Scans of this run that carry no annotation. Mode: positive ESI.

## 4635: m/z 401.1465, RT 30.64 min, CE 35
(150.1138,17),
(230.9861,16),
(280.9819,15),
(285.1310,32),
(314.0452,21),
(320.1706,42),
(329.2226,39),
(332.0780,34),
(370.9494,19),
(383.2376,100)

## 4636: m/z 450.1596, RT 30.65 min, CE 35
(139.0304,22),
(270.8680,70),
(288.2064,35),
(294.9999,44),
(300.8458,100),
(317.2928,26),
(318.1452,42),
(319.3162,63),
(404.2213,76),
(432.3618,75)

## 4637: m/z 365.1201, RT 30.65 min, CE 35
(182.0363,37),
(183.1010,30),
(203.0700,100),
(260.9889,19),
(263.8494,19),
(266.9868,32),
(309.1293,25),
(323.2543,53),
(337.1948,79),
(355.6869,63)

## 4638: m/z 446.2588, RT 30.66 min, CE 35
(132.9549,6),
(239.1112,87),
(240.1876,100)

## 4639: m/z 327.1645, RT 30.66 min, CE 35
(215.0078,44),
(228.0023,15),
(229.2125,18),
(233.0243,43),
(251.1652,48),
(270.1606,29),
(281.0495,64),
(285.1303,17),
(309.2888,100),
(317.9717,21)

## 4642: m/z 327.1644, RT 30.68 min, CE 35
(215.0327,30),
(228.0960,21),
(229.1900,30),
(233.0895,41),
(250.9334,50),
(271.3232,28),
(281.2082,55),
(283.2372,28),
(309.1559,100),
(317.8258,19)

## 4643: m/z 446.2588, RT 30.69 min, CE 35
(133.0605,5),
(239.0981,85),
(240.1410,100),
(318.1224,5)

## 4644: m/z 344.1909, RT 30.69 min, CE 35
(103.0363,9),
(164.9973,100),
(166.0836,95),
(183.2356,7),
(264.1179,13),
(299.0465,9),
(300.2988,19),
(326.3994,25),
(327.1987,55),
(327.8911,34)

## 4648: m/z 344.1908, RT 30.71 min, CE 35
(165.0020,100),
(166.0588,85),
(177.0399,7),
(269.0864,10),
(298.9849,8),
(301.3392,6),
(326.3434,26),
(327.1870,35),
(328.0283,38),
(336.3633,9)

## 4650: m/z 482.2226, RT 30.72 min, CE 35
(234.1993,55),
(301.1750,26),
(320.0516,66),
(332.0105,26),
(350.0985,58),
(359.0938,19),
(393.1836,31),
(396.1941,23),
(464.3675,100),
(465.2744,71)

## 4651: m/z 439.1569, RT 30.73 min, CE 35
(150.0248,15),
(260.1196,20),
(277.2688,39),
(278.2603,86),
(310.7137,22),
(317.2069,23),
(320.1401,37),
(394.2749,69),
(418.3752,26),
(422.1443,100)

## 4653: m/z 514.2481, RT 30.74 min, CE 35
(320.9404,12),
(338.6944,100),
(352.2791,32),
(382.1938,13),
(385.1891,16),
(427.2987,12),
(478.1626,33),
(478.9252,20),
(496.0939,46),
(497.0590,11)

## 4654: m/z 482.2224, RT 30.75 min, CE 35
(234.2287,41),
(302.1784,10),
(318.2576,17),
(320.2190,11),
(350.2247,34),
(438.0000,14),
(451.1836,14),
(464.2165,100),
(465.2376,76),
(473.3273,13)

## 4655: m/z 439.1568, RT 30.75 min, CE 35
(146.8645,13),
(192.1530,18),
(277.1970,55),
(278.0371,33),
(321.8091,12),
(339.9907,13),
(394.1377,24),
(416.4985,34),
(418.2854,38),
(422.1955,100)

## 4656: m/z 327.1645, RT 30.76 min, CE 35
(182.9353,11),
(228.9884,34),
(234.0963,11),
(262.1732,12),
(268.1565,23),
(269.2984,20),
(292.2116,13),
(309.9374,100),
(310.9061,92),
(318.7569,15)

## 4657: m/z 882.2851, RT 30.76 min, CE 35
(403.9925,100),
(438.1025,48),
(517.6552,34),
(550.3481,35),
(551.2986,63),
(749.3552,47),
(792.0648,58),
(816.5021,54),
(835.7191,76),
(846.2739,26)

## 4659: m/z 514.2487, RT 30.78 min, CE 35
(320.9873,56),
(339.1418,32),
(352.2665,39),
(388.0219,24),
(429.0952,53),
(447.6722,22),
(478.0110,36),
(478.8530,45),
(496.2897,100),
(497.1951,39)

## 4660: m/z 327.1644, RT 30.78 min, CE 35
(148.8206,23),
(192.1592,24),
(228.9260,16),
(269.1170,47),
(271.0870,38),
(292.0709,31),
(309.3711,20),
(309.9892,66),
(310.8019,100),
(318.8186,34)

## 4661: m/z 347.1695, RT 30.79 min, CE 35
(115.9894,100),
(139.0436,48),
(184.9596,88),
(269.0175,17),
(285.2322,30),
(287.1102,21),
(314.1800,19),
(315.2250,77),
(323.7585,27),
(338.2616,43)

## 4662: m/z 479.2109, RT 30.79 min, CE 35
(174.9536,14),
(239.0417,18),
(264.1756,27),
(317.1988,24),
(356.2194,14),
(419.0822,13),
(426.0447,47),
(443.4063,36),
(461.0570,100),
(473.0307,12)

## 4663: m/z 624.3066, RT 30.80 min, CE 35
(283.1466,100),
(445.0032,4)

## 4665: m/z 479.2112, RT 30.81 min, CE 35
(174.9430,29),
(263.1104,28),
(263.9305,44),
(269.2502,23),
(281.2626,25),
(299.0972,24),
(347.2148,52),
(356.3003,30),
(425.8341,100),
(461.1750,73)

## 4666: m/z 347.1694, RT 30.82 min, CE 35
(116.0251,100),
(138.9220,62),
(167.0093,17),
(185.0302,54),
(285.1293,50),
(289.0793,18),
(315.1638,57),
(315.7781,13),
(329.3437,24),
(338.2496,56)

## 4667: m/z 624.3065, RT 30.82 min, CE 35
(283.0973,100),
(444.8771,4)

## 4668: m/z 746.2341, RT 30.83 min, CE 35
(261.0220,100),
(286.9940,10),
(311.0667,7),
(370.9737,7),
(406.6815,11),
(450.8587,6),
(545.0609,5),
(580.9001,5),
(656.8376,6),
(710.5358,12)

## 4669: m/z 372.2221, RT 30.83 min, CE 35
(165.0070,100),
(166.0988,46),
(327.8383,8),
(355.0352,9)

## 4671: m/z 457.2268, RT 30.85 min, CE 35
(288.9456,100),
(294.3077,30),
(295.1216,100),
(318.6766,57),
(319.3440,29),
(325.2279,44),
(355.2669,28),
(370.2996,30),
(416.0644,26),
(439.2344,57)

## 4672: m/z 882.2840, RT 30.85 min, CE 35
(308.2579,44),
(418.1425,31),
(678.4963,23),
(749.5472,35),
(828.4299,18),
(864.5963,100)

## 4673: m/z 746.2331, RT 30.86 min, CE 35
(261.0119,100),
(311.0408,5),
(371.0546,17),
(406.7952,8),
(414.9648,11),
(417.0783,6),
(450.8159,13),
(562.7817,8),
(710.4897,7),
(728.0376,6)

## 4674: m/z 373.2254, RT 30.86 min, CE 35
(134.0820,4),
(165.0526,100),
(166.1018,77),
(355.1541,10)

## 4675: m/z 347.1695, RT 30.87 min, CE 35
(187.0821,100),
(331.0512,9)

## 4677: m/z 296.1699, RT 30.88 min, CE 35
(177.9845,10),
(250.1430,47),
(250.9689,18),
(254.1680,22),
(260.0138,15),
(268.1021,15),
(273.2266,17),
(278.2154,100),
(279.0734,15),
(286.9210,23)

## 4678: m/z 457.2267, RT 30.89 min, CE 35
(289.1072,67),
(294.9667,59),
(319.1767,40),
(325.0522,71),
(356.3168,16),
(370.2354,19),
(380.1577,19),
(397.3107,22),
(413.3667,15),
(439.1341,100)

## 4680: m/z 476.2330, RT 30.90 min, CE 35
(175.0999,23),
(239.2361,4),
(262.9696,68),
(310.1521,14),
(389.0566,28),
(406.9959,28),
(424.4551,14),
(425.1277,100),
(460.1952,46)

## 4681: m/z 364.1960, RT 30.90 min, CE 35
(147.9557,10),
(158.9430,12),
(191.9080,12),
(238.9030,11),
(268.0565,14),
(271.2353,14),
(305.0044,31),
(318.2248,33),
(320.2679,10),
(346.2091,100)

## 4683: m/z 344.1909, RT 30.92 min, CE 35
(102.9488,4),
(165.0046,100),
(326.0264,8),
(326.7625,24)

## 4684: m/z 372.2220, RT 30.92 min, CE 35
(165.0657,100)

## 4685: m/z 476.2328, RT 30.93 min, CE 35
(165.0039,100),
(308.0527,5),
(326.1234,6),
(326.9463,26),
(347.1287,8),
(458.2429,6)

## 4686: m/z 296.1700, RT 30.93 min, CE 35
(166.0369,12),
(218.2260,10),
(236.1103,31),
(250.2501,36),
(251.2280,23),
(255.7752,14),
(259.8032,14),
(268.1452,28),
(278.2307,100),
(279.0535,30)

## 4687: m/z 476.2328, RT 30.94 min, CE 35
(174.9778,22),
(239.1145,8),
(263.0999,68),
(310.1350,9),
(389.1044,22),
(407.2222,17),
(424.9518,100),
(460.1602,32)

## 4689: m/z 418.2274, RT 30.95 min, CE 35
(239.0870,100),
(400.8972,11)

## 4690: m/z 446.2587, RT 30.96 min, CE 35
(239.0829,100)

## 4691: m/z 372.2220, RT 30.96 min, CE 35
(164.9438,100)

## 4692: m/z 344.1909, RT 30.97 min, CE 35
(164.9596,100),
(325.9189,9),
(326.9303,29)

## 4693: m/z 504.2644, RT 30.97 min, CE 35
(165.0808,100),
(326.7399,7),
(468.1116,4),
(486.1623,24)

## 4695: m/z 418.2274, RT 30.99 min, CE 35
(239.0750,100),
(400.8315,13)

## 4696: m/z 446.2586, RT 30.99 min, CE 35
(239.0621,100)

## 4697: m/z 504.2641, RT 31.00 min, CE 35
(165.0333,100),
(170.0533,4),
(326.6732,6),
(486.2500,21)

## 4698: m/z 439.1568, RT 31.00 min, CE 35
(275.0779,37),
(276.2686,98),
(277.2445,61),
(318.2510,16),
(374.7404,11),
(392.0952,14),
(393.1866,28),
(394.7618,11),
(421.3057,100),
(422.3016,37)

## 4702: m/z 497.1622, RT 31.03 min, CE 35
(335.2254,100),
(336.1605,5),
(423.9702,5),
(437.1308,5),
(479.2627,11),
(487.5502,6)

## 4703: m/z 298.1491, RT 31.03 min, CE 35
(118.9604,9),
(135.9911,4),
(280.0271,22),
(280.8754,100)

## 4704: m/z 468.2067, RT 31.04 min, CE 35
(165.0258,36),
(167.0253,46),
(248.8531,27),
(288.1028,32),
(306.0822,100),
(373.1889,24),
(414.7026,47),
(432.3313,32),
(438.0860,26),
(450.2336,66)

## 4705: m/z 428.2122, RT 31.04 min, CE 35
(248.2789,48),
(249.0056,14),
(266.0759,19),
(287.3011,13),
(295.0448,31),
(392.3987,14),
(409.1450,33),
(410.2376,100),
(410.9400,33),
(418.8465,29)

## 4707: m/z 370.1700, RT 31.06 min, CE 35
(189.2009,16),
(190.2132,22),
(208.0904,8),
(298.6774,17),
(316.9381,23),
(335.1052,100),
(351.4271,7),
(352.1975,49),
(352.9796,85),
(361.2314,11)

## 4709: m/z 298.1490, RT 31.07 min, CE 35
(118.9834,11),
(135.9805,6),
(162.8581,6),
(252.2178,6),
(280.1558,43),
(280.9263,100)

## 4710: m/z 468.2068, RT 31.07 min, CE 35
(263.7495,25),
(270.2739,18),
(292.2629,25),
(306.0493,100),
(397.0078,68),
(397.9794,25),
(403.8570,42),
(422.1280,38),
(432.7638,23),
(450.2272,80)

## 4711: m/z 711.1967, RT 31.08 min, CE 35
(395.9758,25),
(431.0103,56),
(465.3132,34),
(499.5214,49),
(549.4446,30),
(558.1782,30),
(579.3071,85),
(667.2466,30),
(692.3765,44),
(693.1484,100)

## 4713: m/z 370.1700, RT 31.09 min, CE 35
(189.1372,7),
(190.0681,14),
(208.1823,14),
(245.0413,5),
(298.9667,29),
(316.9623,27),
(334.8564,94),
(352.1518,65),
(352.8740,100)

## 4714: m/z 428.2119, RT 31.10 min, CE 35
(179.9906,8),
(248.2425,30),
(266.1828,12),
(295.2794,8),
(326.1508,8),
(334.7548,16),
(366.1956,8),
(392.4071,11),
(410.3946,100),
(418.7213,14)

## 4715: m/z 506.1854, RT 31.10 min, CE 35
(146.9602,51),
(164.9788,100),
(174.9389,26),
(262.8802,55),
(308.9525,50),
(324.9025,20),
(326.1458,29),
(326.8784,44),
(344.0817,21),
(488.2545,68)

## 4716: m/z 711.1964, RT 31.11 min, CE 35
(233.1151,37),
(305.0460,32),
(310.3405,24),
(418.5040,41),
(539.9851,31),
(675.0894,100),
(684.7324,58),
(691.9458,27),
(693.4981,74),
(698.8179,98)

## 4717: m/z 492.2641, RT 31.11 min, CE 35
(313.1667,100),
(474.8993,6)

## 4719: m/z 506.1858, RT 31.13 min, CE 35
(146.9784,59),
(164.9637,100),
(175.0480,18),
(262.9475,30),
(308.8389,62),
(323.2006,23),
(324.9743,35),
(326.2695,32),
(326.8806,55),
(488.2231,51)

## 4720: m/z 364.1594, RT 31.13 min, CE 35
(167.0398,100),
(184.1742,9),
(185.1580,9),
(202.0305,16),
(290.0948,9),
(298.1027,8),
(316.2971,6),
(320.2122,16),
(346.1842,54),
(354.8080,12)

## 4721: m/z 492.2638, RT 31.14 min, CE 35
(313.1178,100),
(474.8986,5)

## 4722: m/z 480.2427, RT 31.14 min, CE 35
(228.9275,5),
(300.7855,5),
(318.0387,12),
(349.2135,100),
(391.1619,24),
(408.2955,6),
(409.1141,12),
(426.6745,66),
(462.1720,17)

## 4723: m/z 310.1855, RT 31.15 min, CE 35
(148.0395,29),
(163.8619,15),
(181.0507,100),
(235.1107,18),
(246.2545,16),
(248.1339,12),
(264.1609,35),
(282.2381,15),
(292.0120,72),
(292.8778,82)

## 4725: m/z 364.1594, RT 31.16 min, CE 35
(131.1157,9),
(167.1114,100),
(200.9955,5),
(274.1407,7),
(319.1700,5),
(328.0221,7),
(342.0650,8),
(346.2424,23),
(352.6740,7),
(355.1206,10)

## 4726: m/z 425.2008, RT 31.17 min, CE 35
(261.1371,11),
(263.2128,56),
(304.2972,15),
(344.2285,13),
(361.2215,18),
(381.2405,36),
(389.3372,22),
(391.0103,14),
(407.1228,100),
(415.7256,13)

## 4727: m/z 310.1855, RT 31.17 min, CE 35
(112.9307,20),
(148.0649,23),
(164.0196,20),
(181.0309,100),
(234.9658,15),
(246.0671,17),
(264.2152,25),
(274.2838,27),
(292.1169,93),
(292.8927,62)

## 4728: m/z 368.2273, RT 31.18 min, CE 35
(189.0645,20),
(204.0382,20),
(205.2540,39),
(206.1115,68),
(252.0198,100),
(297.0897,19),
(314.3061,15),
(333.0198,18),
(350.1992,71),
(351.1708,15)

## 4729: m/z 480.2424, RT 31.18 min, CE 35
(187.0760,15),
(299.9594,6),
(305.0423,12),
(348.6754,28),
(349.3220,62),
(391.2651,26),
(419.9439,12),
(426.3111,15),
(427.0037,100),
(461.9648,21)

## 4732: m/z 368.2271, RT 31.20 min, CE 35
(164.1762,21),
(204.2374,34),
(205.1787,15),
(206.0990,51),
(252.0816,100),
(327.2659,22),
(332.0446,19),
(332.9299,23),
(350.2766,59),
(350.9347,30)

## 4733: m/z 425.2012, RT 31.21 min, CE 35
(262.9955,25),
(277.9811,12),
(286.1453,8),
(328.3218,8),
(349.1282,8),
(381.3048,14),
(387.8243,12),
(389.4694,18),
(407.1367,100),
(417.4425,8)

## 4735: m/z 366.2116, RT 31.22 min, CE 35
(158.0915,11),
(204.1852,100),
(348.2525,5)

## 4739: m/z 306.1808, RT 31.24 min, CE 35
(204.1151,10),
(262.2032,100)

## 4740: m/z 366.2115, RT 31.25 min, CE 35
(158.0963,11),
(204.0702,100),
(348.2058,4)

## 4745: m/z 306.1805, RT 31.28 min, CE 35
(204.1092,12),
(262.1796,100)

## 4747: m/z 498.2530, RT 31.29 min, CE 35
(250.1898,43),
(319.2208,9),
(320.1913,20),
(323.1768,11),
(335.3266,40),
(336.2324,81),
(378.1848,9),
(452.7277,10),
(480.2067,38),
(481.2762,100)

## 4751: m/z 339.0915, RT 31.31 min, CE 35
(293.1402,5),
(303.2283,4),
(321.1499,100)

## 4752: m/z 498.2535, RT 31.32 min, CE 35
(155.1450,10),
(286.1248,12),
(323.2187,54),
(335.1881,49),
(336.2599,100),
(337.2523,17),
(365.7197,11),
(378.2532,17),
(480.1164,64),
(481.2410,73)

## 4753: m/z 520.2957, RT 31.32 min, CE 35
(313.1157,100)

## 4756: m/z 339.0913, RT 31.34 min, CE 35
(251.1422,7),
(293.1194,5),
(303.2158,14),
(321.2679,100)

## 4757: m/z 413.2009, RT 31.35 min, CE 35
(308.9741,10),
(337.1772,16),
(337.9369,25),
(339.7726,17),
(351.4121,17),
(375.7377,13),
(377.2759,12),
(395.1573,100),
(396.0510,13),
(400.8758,37)

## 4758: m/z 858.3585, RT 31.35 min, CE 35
(434.9862,41),
(489.8403,81),
(494.3837,73),
(532.4641,86),
(792.3698,67),
(814.5439,66),
(840.5114,100)

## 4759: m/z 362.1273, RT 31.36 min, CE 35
(130.0605,7),
(165.0944,7),
(181.1374,12),
(182.8954,100),
(188.2154,8),
(200.1508,39),
(242.1661,11),
(277.2443,10),
(308.2347,8),
(343.7415,37)

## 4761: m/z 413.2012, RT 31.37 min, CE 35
(204.9436,16),
(250.9542,18),
(346.8949,19),
(367.3245,19),
(369.2601,15),
(376.9962,15),
(383.0271,13),
(395.2478,100),
(396.2520,17),
(403.7507,20)

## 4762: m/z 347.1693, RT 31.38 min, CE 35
(139.0280,9),
(185.0880,23),
(303.1700,7),
(329.1978,100)

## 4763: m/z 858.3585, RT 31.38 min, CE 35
(392.3575,100),
(394.1785,55),
(546.3443,55),
(726.1070,63),
(751.6251,46)

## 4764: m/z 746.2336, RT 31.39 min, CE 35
(261.0242,100),
(268.9130,7),
(287.1186,7),
(311.0349,5),
(370.9416,7),
(397.0934,8),
(406.7617,13),
(451.1135,9),
(508.4214,7),
(728.2507,6)

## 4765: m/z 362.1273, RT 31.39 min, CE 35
(182.9030,100),
(200.1814,23),
(214.8278,9),
(274.2970,11),
(313.9496,9),
(316.2667,18),
(318.2679,9),
(334.2361,9),
(344.1146,99),
(344.9717,28)

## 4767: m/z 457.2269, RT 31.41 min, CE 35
(277.0006,8),
(287.0480,7),
(321.0148,4),
(325.1449,4),
(397.3604,5),
(421.2196,7),
(439.1896,100),
(440.2225,13)

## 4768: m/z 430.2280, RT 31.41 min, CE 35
(160.0432,20),
(222.9664,32),
(268.1643,28),
(320.8040,45),
(339.0628,78),
(341.9642,18),
(394.3590,22),
(411.6549,24),
(412.2857,100),
(413.1016,18)

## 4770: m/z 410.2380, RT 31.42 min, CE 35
(149.0718,20),
(165.9663,43),
(166.9218,100),
(185.0560,14),
(203.0245,25),
(213.1642,15),
(292.7943,17),
(346.9626,17),
(374.1254,16),
(392.1393,34)

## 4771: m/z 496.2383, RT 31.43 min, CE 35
(249.0953,24),
(303.0818,31),
(320.8459,62),
(321.9636,91),
(322.9606,77),
(335.2802,65),
(338.9634,26),
(340.1344,70),
(340.9808,100),
(478.3246,44)

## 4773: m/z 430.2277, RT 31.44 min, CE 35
(147.0131,13),
(160.0123,16),
(223.1882,20),
(268.2666,19),
(321.0988,58),
(338.9381,100),
(342.1761,10),
(384.0625,17),
(412.1212,89),
(413.0008,12)

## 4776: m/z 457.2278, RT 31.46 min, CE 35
(256.1250,5),
(287.1484,6),
(289.1531,5),
(295.1396,13),
(297.1759,5),
(306.9943,5),
(324.9744,7),
(413.2931,5),
(439.1448,100),
(440.1940,7)

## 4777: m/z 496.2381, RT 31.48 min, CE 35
(205.0469,16),
(301.9665,21),
(302.8683,29),
(321.9453,100),
(322.9000,93),
(335.2098,74),
(339.0540,30),
(340.2243,59),
(341.0192,50),
(478.3471,51)

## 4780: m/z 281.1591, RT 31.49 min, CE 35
(162.0031,51),
(207.1240,15),
(220.9573,12),
(227.1341,15),
(235.0574,55),
(245.1670,36),
(251.0783,13),
(253.1450,25),
(263.1114,100),
(265.1262,22)

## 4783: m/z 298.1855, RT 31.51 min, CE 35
(136.0529,28),
(240.1195,11),
(252.1125,19),
(253.0475,24),
(269.9548,11),
(277.3471,13),
(280.1177,100),
(280.9761,59),
(283.1887,13),
(289.0893,24)

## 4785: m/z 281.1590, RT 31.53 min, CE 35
(119.0261,16),
(161.9941,78),
(191.1096,13),
(235.1447,47),
(237.0954,13),
(239.1151,16),
(245.2576,25),
(253.0938,21),
(263.1726,100),
(272.0571,24)

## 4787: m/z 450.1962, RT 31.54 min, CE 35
(145.0170,29),
(163.0193,23),
(217.0818,21),
(234.9745,35),
(300.6732,18),
(320.7191,90),
(338.7784,33),
(356.1960,34),
(414.3029,26),
(432.2282,100)

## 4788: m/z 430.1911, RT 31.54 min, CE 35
(160.0179,4),
(162.8797,8),
(223.1268,5),
(250.1228,5),
(320.1012,7),
(320.8793,64),
(338.2537,15),
(338.9823,100),
(412.1058,21),
(412.8428,11)

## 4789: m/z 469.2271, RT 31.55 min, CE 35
(157.0042,19),
(162.0219,20),
(174.2267,40),
(289.2151,17),
(297.1553,24),
(307.2348,48),
(337.1427,59),
(425.3981,23),
(433.2481,50),
(451.2384,100)

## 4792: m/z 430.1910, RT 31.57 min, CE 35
(162.9370,8),
(236.8808,4),
(268.1381,5),
(302.8634,5),
(319.9354,6),
(320.8257,73),
(338.2368,18),
(338.9231,100),
(412.2624,16),
(412.9776,7)

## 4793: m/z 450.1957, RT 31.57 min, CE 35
(144.9975,33),
(162.8854,32),
(234.8244,42),
(300.8385,21),
(302.9917,13),
(338.9202,45),
(353.9600,14),
(356.1458,29),
(414.2241,32),
(432.2414,100)

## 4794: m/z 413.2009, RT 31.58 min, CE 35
(121.1326,18),
(132.0304,9),
(148.1944,8),
(266.0591,10),
(273.2325,12),
(350.2078,10),
(355.0675,13),
(367.9039,10),
(370.1591,19),
(396.2657,100)

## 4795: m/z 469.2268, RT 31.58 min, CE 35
(157.1370,18),
(294.0450,20),
(307.2280,58),
(319.1512,32),
(336.9479,25),
(394.0978,33),
(403.1301,16),
(410.2279,26),
(433.3609,19),
(451.3022,100)

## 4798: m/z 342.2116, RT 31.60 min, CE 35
(135.0616,100),
(324.2777,10)

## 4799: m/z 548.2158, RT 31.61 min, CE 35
(239.1864,9),
(385.3204,8),
(386.2525,100)

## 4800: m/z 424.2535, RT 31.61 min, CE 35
(243.9741,21),
(262.1036,100),
(292.2140,23),
(304.2915,18),
(358.0923,35),
(396.8041,32),
(401.1720,19),
(405.4922,24),
(406.4112,87),
(409.3730,21)

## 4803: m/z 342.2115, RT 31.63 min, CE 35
(134.9472,100),
(324.2016,12)

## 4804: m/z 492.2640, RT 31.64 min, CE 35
(313.2209,100),
(474.0035,6),
(474.9166,29)

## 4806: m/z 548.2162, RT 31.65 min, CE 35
(239.1811,10),
(385.3243,9),
(386.1877,100)

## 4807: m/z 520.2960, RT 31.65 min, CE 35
(313.1148,100)

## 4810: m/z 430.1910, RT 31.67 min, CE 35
(162.8955,5),
(320.6698,32),
(321.6721,52),
(322.3521,5),
(338.8985,40),
(339.9185,85),
(385.0899,100),
(395.0945,7),
(413.2405,21),
(422.8250,5)

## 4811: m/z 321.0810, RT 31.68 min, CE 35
(97.0006,6),
(127.0315,22),
(144.8446,37),
(162.8270,46),
(275.1535,11),
(277.3320,5),
(302.0496,11),
(303.0740,100),
(306.8976,5),
(311.9977,5)

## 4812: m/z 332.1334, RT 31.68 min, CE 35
(152.0099,13),
(153.0443,15),
(169.9588,41),
(179.9946,74),
(218.9876,100),
(261.0593,45),
(278.9988,65),
(313.1964,22),
(314.1626,34),
(314.9082,14)

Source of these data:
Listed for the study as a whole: Petroselinum crispum, blank sample
Acquired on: LTQ-FT (Thermo Fisher Scientific)
Run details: cultivar: Paramount; treatment: greenhouse grown, 34S labeled; tissue: shoot; organism: Petroselinum crispum
Study: LC-MS analysis of parsley
